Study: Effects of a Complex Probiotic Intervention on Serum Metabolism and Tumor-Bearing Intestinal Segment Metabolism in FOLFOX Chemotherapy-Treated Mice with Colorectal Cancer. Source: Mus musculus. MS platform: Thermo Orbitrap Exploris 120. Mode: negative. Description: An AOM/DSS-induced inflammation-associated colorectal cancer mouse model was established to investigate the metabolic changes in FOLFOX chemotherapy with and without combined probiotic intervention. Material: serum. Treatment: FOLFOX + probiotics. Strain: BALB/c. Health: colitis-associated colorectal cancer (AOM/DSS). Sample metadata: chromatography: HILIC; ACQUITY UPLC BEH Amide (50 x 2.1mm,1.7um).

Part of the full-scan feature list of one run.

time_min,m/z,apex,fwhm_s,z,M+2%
0.96,205.159,3.7e5,23,-,-
0.96,85.066,3.2e5,14,-,-
0.96,119.059,3.1e5,13,-,-
0.96,117.050,2.7e5,5,-,-
0.96,285.963,2.3e5,6,-,-
0.96,376.183,1.8e5,17,-,-
0.96,281.088,1.7e5,9,-,-
0.96,577.372,1.5e5,19,-,-
0.96,597.302,1.4e5,17,-,-
0.96,306.087,1.4e5,6,-,-
0.96,95.025,1.2e5,20,-,-
0.96,324.064,8.7e4,5,-,-
0.97,424.086,6.2e5,7,1,-
0.97,137.986,3.4e5,25,-,-
0.97,186.987,2.6e5,9,-,-
0.97,149.027,2.5e5,13,-,-
0.97,353.049,2.4e5,9,-,-
0.97,323.088,1.6e5,7,-,-
0.97,641.088,1.5e5,22,-,-
0.97,254.219,9.9e4,3,-,-
0.97,579.265,9.4e4,3,-,-
0.97,114.935,8.6e4,19,-,-
0.98,337.075,5.6e5,8,-,-
0.98,290.142,1.9e5,21,-,-
0.98,174.992,7.3e4,7,-,-
0.99,235.973,3.4e5,19,-,-
0.99,419.062,2.8e5,21,-,-
0.99,266.067,2.8e5,5,-,-
0.99,382.113,2.8e5,11,-,-
0.99,341.109,1.6e5,6,-,-
0.99,265.066,1.5e5,3,-,-
0.99,383.290,1.5e5,21,-,-
0.99,198.113,1.2e5,19,-,-
0.99,144.030,1.0e5,13,-,-
0.99,174.055,9.7e4,3,-,-
1.00,202.071,6.8e5,6,-,-
1.00,281.078,4.2e5,6,-,-
1.00,206.048,3.6e5,12,-,-
1.00,109.040,2.3e5,26,-,-
1.00,891.593,9.8e4,7,-,-
1.00,382.959,9.7e4,3,-,-
1.01,375.180,8.0e5,19,-,-
1.01,601.409,3.7e5,16,1,-
1.01,227.053,3.0e5,14,-,-
1.01,902.646,2.8e5,13,1,-
1.01,238.072,2.6e5,11,-,-
1.01,961.625,2.3e5,15,-,-
1.01,71.050,1.8e5,14,-,-
1.01,242.021,1.4e5,7,-,-
1.01,207.050,1.2e5,5,-,-
1.03,125.024,9.9e5,11,-,-
1.03,309.081,3.9e5,10,-,-
1.03,364.220,2.4e5,16,-,-
1.03,291.071,1.9e5,13,-,-
1.03,989.656,1.6e5,13,1,-
1.03,275.044,1.5e5,9,-,-
1.03,143.071,1.3e5,8,-,-
1.03,963.638,1.2e5,15,-,-
1.03,344.110,1.0e5,5,-,-
1.03,359.170,9.9e4,5,-,-
1.03,81.034,9.5e4,5,-,-
1.03,593.367,9.1e4,5,-,-
1.03,181.011,8.6e4,6,-,-
1.04,876.628,2.5e5,15,1,-
1.04,243.027,1.8e5,26,-,-
1.04,218.006,1.7e5,13,-,-
1.04,302.042,1.4e5,7,-,-
1.04,226.047,1.3e5,8,-,-
1.04,926.602,1.3e5,8,-,-
1.04,273.073,1.3e5,5,-,-
1.04,155.071,1.1e5,6,-,-
1.04,191.038,8.1e4,8,-,-
1.04,1010.629,7.6e4,5,-,-
1.04,90.955,7.3e4,5,-,-
1.05,295.102,7.2e5,11,1,-
1.05,308.097,5.2e5,12,-,-
1.05,201.025,3.6e5,27,-,-
1.05,286.068,2.7e5,9,-,-
1.05,257.100,2.2e5,7,-,-
1.05,202.032,1.5e5,6,-,-
1.05,310.113,1.3e5,8,-,-
1.06,199.058,5.3e5,9,-,-
1.06,331.053,3.0e5,17,-,-
1.06,240.035,2.8e5,26,-,-
1.06,145.050,1.5e5,9,-,-
1.06,341.268,1.4e5,9,-,-
1.06,923.621,1.3e5,10,-,-
1.06,942.582,1.3e5,9,-,-
1.06,363.250,1.0e5,3,-,-
1.06,305.017,8.3e4,4,-,-
1.06,96.064,8.1e4,7,-,-
1.07,871.687,4.6e5,9,1,16
1.07,177.022,2.5e5,11,-,-
1.07,147.066,1.9e5,13,-,-
1.07,137.035,1.8e5,5,-,-
1.07,162.939,1.5e5,8,-,-
1.07,112.999,1.1e5,6,-,-
1.07,143.991,1.1e5,5,-,-
1.08,217.002,1.5e6,26,-,-
1.08,156.990,1.2e6,11,-,-
1.08,146.965,7.5e5,9,-,-
1.08,313.237,6.7e5,11,1,-
1.08,354.118,5.2e5,10,-,-
1.08,253.071,2.8e5,6,-,-
1.08,513.269,2.5e5,7,-,-
1.08,443.300,2.1e5,15,-,-
1.08,327.092,1.7e5,5,-,-
1.08,163.060,1.6e5,5,-,-
1.08,227.128,1.5e5,7,-,-
1.08,167.034,1.5e5,5,-,-
1.08,340.087,1.4e5,5,-,-
1.08,478.291,1.4e5,9,-,-
1.08,499.245,1.3e5,13,-,-
1.08,480.308,1.3e5,12,-,-
1.08,191.001,1.2e5,5,-,-
1.08,337.235,1.2e5,7,-,-
1.08,878.589,1.1e5,3,-,-
1.08,139.026,9.9e4,5,-,-
1.09,363.217,9.8e5,17,-,-
1.09,405.284,6.8e5,5,1,-
1.09,212.040,5.4e5,7,-,-
1.09,431.300,5.2e5,6,1,-
1.09,159.029,4.3e5,11,-,-
1.09,835.593,4.0e5,5,1,29
1.09,433.316,3.7e5,5,-,-
1.09,323.061,3.2e5,6,-,-
1.09,429.284,3.1e5,6,1,-
1.09,239.076,2.9e5,6,-,-
1.09,229.143,2.8e5,8,-,-
1.09,117.060,2.4e5,13,-,-
1.09,541.336,1.9e5,5,-,-
1.09,142.020,1.6e5,21,-,-
1.09,251.058,1.6e5,4,-,-
1.09,539.247,1.2e5,3,-,-
1.09,297.152,1.0e5,7,-,-
1.09,790.613,1.0e5,6,-,-
1.09,223.081,8.2e4,3,-,-
1.09,158.988,8.2e4,6,-,-
1.10,101.024,2.0e6,7,1,-
1.10,865.640,7.1e5,7,1,-
1.10,511.253,6.4e5,5,1,-
1.10,863.625,6.3e5,6,1,-
1.10,867.655,3.0e5,6,1,-
1.10,135.066,2.4e5,5,-,-
1.10,869.671,1.8e5,12,1,-
1.10,891.658,1.8e5,4,-,-
1.10,377.268,1.2e5,5,-,-
1.10,764.555,1.2e5,11,-,-
1.10,477.283,1.2e5,4,-,-
1.10,527.320,1.1e5,3,-,-
1.11,99.008,1.1e6,17,-,-
1.11,361.124,1.1e6,3,1,-
1.11,424.196,7.7e5,7,1,-
1.11,111.019,7.3e5,3,-,-
1.11,331.077,6.8e5,3,-,-
1.11,119.034,6.6e5,6,-,-
1.11,325.064,6.2e5,3,-,-
1.11,448.134,3.1e5,3,-,-
1.11,341.038,2.4e5,3,-,-
1.11,476.277,2.1e5,11,-,-
1.11,72.017,1.7e5,5,-,-
1.11,1000.620,1.5e5,3,-,-
1.11,165.055,1.4e5,7,-,-
1.11,175.013,1.4e5,3,-,-
1.11,357.206,1.2e5,9,-,-
1.11,125.900,1.1e5,8,-,-
1.11,871.624,8.4e4,7,-,-
1.12,303.082,1.3e6,4,1,-
1.12,236.092,6.5e5,7,1,-
1.12,487.130,6.4e5,3,-,-
1.12,301.020,3.3e5,3,-,-
1.12,898.540,2.5e5,8,1,44
1.12,316.993,2.5e5,3,-,-
1.12,116.972,2.3e5,5,-,-
1.12,277.998,9.0e4,3,-,-
1.14,395.098,9.6e5,26,1,-
1.14,200.056,7.2e5,5,-,-
1.14,110.024,3.1e5,5,-,-
1.14,135.920,2.8e5,4,-,-
1.14,123.902,2.7e5,9,-,-
1.14,160.024,2.4e5,15,-,-
1.14,607.284,2.3e5,3,-,-
1.14,394.102,2.3e5,25,-,-
1.14,1036.596,1.9e5,3,-,-
1.14,192.958,1.7e5,3,-,-
1.14,465.098,1.7e5,3,-,-
1.14,1064.628,1.5e5,3,-,-
1.14,451.088,1.3e5,8,-,-
1.14,339.253,1.3e5,11,-,-
1.14,82.954,1.3e5,5,-,-
1.14,137.917,9.8e4,3,-,-
1.14,118.992,9.6e4,5,-,-
1.14,140.035,8.1e4,3,-,-
1.15,605.269,1.1e6,3,1,-
1.15,119.946,7.5e5,5,-,-
1.15,369.059,6.2e5,5,-,-
1.15,397.177,6.1e5,14,1,33
1.15,469.099,5.0e5,11,-,-
1.15,850.487,3.0e5,4,-,-
1.15,367.044,2.8e5,3,-,-
1.15,878.519,2.7e5,3,1,71
1.15,121.944,2.2e5,5,-,-
1.15,852.491,1.9e5,3,-,-
1.15,214.012,1.8e5,9,-,-
1.15,246.980,1.7e5,40,-,-
1.15,244.058,1.6e5,4,-,-
1.15,918.492,1.6e5,5,-,-
1.15,916.460,1.6e5,4,-,-
1.15,174.012,1.3e5,10,-,-
1.15,905.522,1.3e5,6,-,-
1.15,920.493,1.3e5,4,-,-
1.15,468.102,1.3e5,9,-,-
1.15,205.028,1.3e5,4,-,-
1.15,890.462,9.5e4,3,-,-
1.16,868.560,1.9e6,11,1,44
1.16,816.529,1.7e6,11,1,46
1.16,811.550,1.1e6,13,1,39
1.16,369.227,4.6e5,15,1,-
1.16,222.026,4.6e5,12,-,-
1.16,577.300,4.5e5,14,1,-
1.16,297.073,3.9e5,29,-,-
1.16,347.083,3.4e5,5,-,-
1.16,739.534,3.0e5,11,1,-
1.16,898.489,2.9e5,4,-,-
1.16,894.492,2.9e5,4,1,56
1.16,866.463,2.8e5,5,-,-
1.16,868.466,2.7e5,4,-,-
1.16,345.154,2.3e5,14,-,-
1.16,914.461,2.0e5,4,-,-
1.16,637.385,1.9e5,5,-,-
1.16,881.516,1.9e5,11,-,-
1.16,552.308,1.9e5,12,-,-
1.16,838.567,1.8e5,6,-,-
1.16,926.517,1.8e5,3,-,-
1.16,399.193,1.7e5,9,-,-
1.16,942.492,1.6e5,3,-,-
1.16,768.528,1.6e5,7,-,-
1.16,88.059,1.5e5,5,-,-
1.16,866.545,1.5e5,9,-,-
1.16,806.543,1.5e5,8,-,-
1.16,900.486,1.3e5,4,-,-
1.16,196.001,1.2e5,8,-,-
1.16,91.174,1.2e5,4,-,-
1.16,766.570,1.1e5,4,-,-
1.16,558.332,1.0e5,4,-,-
1.16,371.103,9.8e4,5,-,-
1.16,93.392,9.8e4,3,-,-
1.16,356.074,9.7e4,4,-,-
1.16,80.965,8.8e4,3,-,-
1.16,171.888,7.8e4,3,-,-
1.17,94.925,2.1e6,15,-,-
1.17,110.898,1.6e6,13,-,-
1.17,867.610,4.3e5,11,-,-
1.17,96.922,4.3e5,12,-,-
1.17,254.067,3.6e5,29,-,-
1.17,112.895,3.1e5,11,-,-
1.17,427.261,2.8e5,5,-,-
1.17,146.866,2.0e5,11,-,-
1.17,164.839,1.6e5,15,-,-
1.17,508.339,1.4e5,13,-,-
1.17,241.082,1.3e5,3,-,-
1.17,152.046,1.1e5,4,-,-
1.17,854.545,9.3e4,3,-,-
1.18,307.083,7.2e5,3,-,-
1.18,144.869,2.0e5,11,-,-
1.18,97.965,1.9e5,5,-,-
1.18,401.099,1.6e5,5,-,-
1.19,253.018,3.2e5,5,-,-
1.19,913.511,7.7e4,3,-,-
1.21,162.842,1.4e5,14,-,-
1.22,696.662,3.8e5,24,-,-
1.22,500.321,2.3e5,12,-,-
1.22,834.009,2.2e5,28,-,-
1.22,552.658,1.7e5,20,-,-
1.22,355.983,1.7e5,17,-,-
1.22,605.660,1.5e5,26,-,-
1.22,839.658,1.3e5,3,-,-
1.23,308.072,9.5e5,6,-,-
1.23,142.972,9.2e5,30,-,-
1.23,693.333,3.8e5,8,-,-
1.23,144.969,3.5e5,29,-,-
1.23,840.663,2.9e5,28,-,-
1.23,783.669,2.6e5,30,-,-
1.23,329.481,2.3e5,17,-,-
1.23,871.342,2.2e5,28,-,-
1.23,1052.344,2.1e5,28,-,-
1.23,837.671,2.0e5,18,-,-
1.23,820.336,1.9e5,28,-,-
1.23,767.998,1.9e5,6,-,-
1.23,496.992,1.9e5,10,-,-
1.23,462.988,1.9e5,24,-,-
1.23,606.326,1.7e5,19,-,-
1.23,356.981,1.7e5,26,-,-
1.23,979.012,1.7e5,16,3,-
1.23,328.483,1.6e5,21,-,-
1.23,301.981,1.5e5,17,-,-
1.23,464.985,1.4e5,24,-,-
1.23,848.011,1.2e5,5,-,-
1.23,427.652,1.2e5,4,-,-
1.25,142.998,1.8e6,15,-,-
1.25,311.222,1.8e6,12,1,-
1.25,245.077,1.1e6,5,1,-
1.25,140.975,1.0e6,30,-,-
1.25,836.006,7.9e5,29,-,-
1.25,136.891,7.8e5,12,-,-
1.25,195.975,7.0e5,30,-,-
1.25,70.946,6.9e5,29,-,-
1.25,980.010,6.1e5,28,-,-
1.25,193.978,5.7e5,30,-,-
1.25,694.665,5.2e5,29,-,-
1.25,148.028,5.0e5,5,-,-
1.25,87.972,4.4e5,29,-,-
1.25,835.340,4.2e5,20,1,-
1.25,197.972,4.1e5,30,-,-
1.25,873.338,4.0e5,29,-,-
1.25,982.007,3.9e5,28,-,-
1.25,872.007,3.5e5,15,-,-
1.25,498.989,3.4e5,19,-,-
1.25,132.867,3.0e5,17,-,-
1.25,834.675,2.7e5,30,-,-
1.25,1048.684,2.6e5,28,-,-
1.25,498.324,2.5e5,11,-,-
1.25,161.008,2.4e5,15,-,-
1.25,371.075,2.3e5,5,-,-
1.25,515.991,2.2e5,12,-,-
1.25,330.480,2.1e5,27,-,-
1.25,676.997,2.0e5,30,-,-
1.25,198.026,1.9e5,7,-,-
1.25,517.988,1.9e5,28,-,-
1.25,840.997,1.7e5,28,3,-
1.25,409.985,1.7e5,14,-,-
1.25,1026.013,1.6e5,18,-,-
1.25,150.025,1.6e5,5,-,-
1.25,1056.005,1.6e5,28,-,-
1.25,660.662,1.5e5,6,-,-
1.25,639.665,1.4e5,8,-,-
1.25,731.332,1.4e5,18,-,-
1.25,354.985,1.4e5,6,-,-
1.25,931.005,1.3e5,11,-,-
1.25,551.326,1.3e5,11,-,-
1.25,623.993,1.3e5,16,-,-
1.25,132.900,1.3e5,9,-,-
1.25,516.656,1.2e5,5,-,-
1.25,1032.016,1.2e5,5,-,-
1.25,730.666,1.2e5,14,-,-
1.25,108.919,1.2e5,19,-,-
1.25,1061.357,1.1e5,5,-,-
1.25,396.102,1.1e5,5,-,-
1.26,259.022,1.3e6,7,-,-
1.26,241.011,1.1e6,13,-,-
1.26,228.027,1.1e6,13,-,-
1.26,837.337,6.6e5,30,1,88
1.26,92.025,6.2e5,6,-,-
1.26,261.019,4.7e5,7,-,-
1.26,243.008,4.3e5,13,-,-
1.26,230.024,3.8e5,12,-,-
1.26,229.011,3.8e5,7,-,-
1.26,223.996,3.7e5,13,-,-
1.26,784.334,3.6e5,14,-,-
1.26,135.894,3.0e5,12,-,-
1.26,165.837,3.0e5,19,-,-
1.26,1013.348,2.9e5,28,-,-
1.26,803.333,2.2e5,27,-,-
1.26,198.062,2.2e5,5,-,-
1.26,199.001,2.2e5,9,-,-
1.26,231.027,2.1e5,13,-,-
1.26,277.013,2.1e5,5,-,-
1.26,79.957,2.1e5,16,-,-
1.26,497.658,2.0e5,29,-,-
1.26,1036.341,1.9e5,28,-,-
1.26,154.036,1.9e5,19,-,-
1.26,302.065,1.8e5,5,-,-
1.26,1050.348,1.7e5,26,-,-
1.26,288.921,1.5e5,3,-,-
1.26,819.669,1.4e5,20,-,-
1.26,196.985,1.4e5,12,-,-
1.26,186.983,1.3e5,7,-,-
1.26,692.002,1.2e5,13,-,-
1.26,305.008,1.1e5,6,-,-
1.27,136.028,1.5e6,6,-,-
1.27,785.000,5.3e5,28,-,-
1.27,72.943,4.8e5,11,-,-
1.27,184.986,4.2e5,7,-,-
1.27,199.037,4.2e5,7,-,-
1.27,202.108,3.7e5,5,-,-
1.27,172.004,3.5e5,5,-,-
1.27,163.840,3.1e5,14,-,-
1.27,928.338,2.4e5,9,-,-
1.27,800.005,2.0e5,28,-,-
1.27,1017.009,2.0e5,9,-,-
1.27,183.006,1.8e5,13,-,-
1.27,947.252,1.8e5,19,-,-
1.27,517.322,1.7e5,18,-,-
1.27,201.034,1.7e5,4,-,-
1.27,217.011,1.6e5,3,-,-
1.27,221.154,1.6e5,3,-,-
1.27,198.017,1.6e5,9,-,-
1.27,640.330,1.5e5,15,-,-
1.27,924.344,1.5e5,24,-,-
1.27,675.665,1.4e5,15,-,-
